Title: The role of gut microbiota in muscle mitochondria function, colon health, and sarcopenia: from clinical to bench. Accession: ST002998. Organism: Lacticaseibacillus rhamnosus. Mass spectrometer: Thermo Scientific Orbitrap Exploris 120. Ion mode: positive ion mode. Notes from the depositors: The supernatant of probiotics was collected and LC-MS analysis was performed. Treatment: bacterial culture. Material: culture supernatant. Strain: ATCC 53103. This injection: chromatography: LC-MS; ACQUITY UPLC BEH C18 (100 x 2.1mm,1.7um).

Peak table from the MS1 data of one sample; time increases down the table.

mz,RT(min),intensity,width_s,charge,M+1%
395.2,4.47,5.4e5,3,-,-
1022.5,4.47,5.3e5,5,1,58
277.7,4.48,4.6e6,5,-,-
735.9,4.48,1.4e6,3,-,-
277.1,4.48,1.3e6,4,-,-
293.6,4.48,1.2e6,3,-,-
278.2,4.48,1.1e6,5,-,-
705.8,4.48,8.9e5,4,1,32
515.2,4.48,7.1e5,5,-,-
528.3,4.48,6.5e5,4,-,-
710.3,4.48,6.1e5,5,-,-
490.6,4.48,5.9e5,3,-,-
706.3,4.48,5.5e5,7,-,-
739.3,4.48,4.6e5,6,1,72
602.3,4.49,3.5e6,3,1,29
550.8,4.49,3.2e6,5,-,-
586.3,4.49,2.2e6,3,-,-
402.2,4.49,1.9e6,5,1,14
735.4,4.49,1.9e6,5,-,-
585.8,4.49,1.6e6,4,1,30
619.8,4.49,1.5e6,3,1,32
620.3,4.49,1.1e6,3,1,55
225.0,4.49,1.0e6,3,-,-
205.1,4.49,8.2e5,4,-,-
402.7,4.49,6.1e5,5,-,-
127.0,4.49,5.9e5,3,-,-
883.4,4.49,5.5e5,4,-,-
495.2,4.49,4.9e5,3,-,-
924.9,4.49,4.7e5,3,-,-
628.3,4.50,6.0e6,3,1,30
846.9,4.50,1.9e6,3,1,56
712.3,4.50,1.8e6,3,1,37
847.4,4.50,1.6e6,5,-,-
712.8,4.50,1.5e6,4,-,-
422.7,4.50,1.5e6,4,-,-
361.7,4.50,1.0e6,5,-,-
830.4,4.50,9.2e5,3,-,-
420.2,4.50,9.2e5,5,-,-
855.9,4.50,8.9e5,3,-,-
527.8,4.50,8.6e5,5,-,-
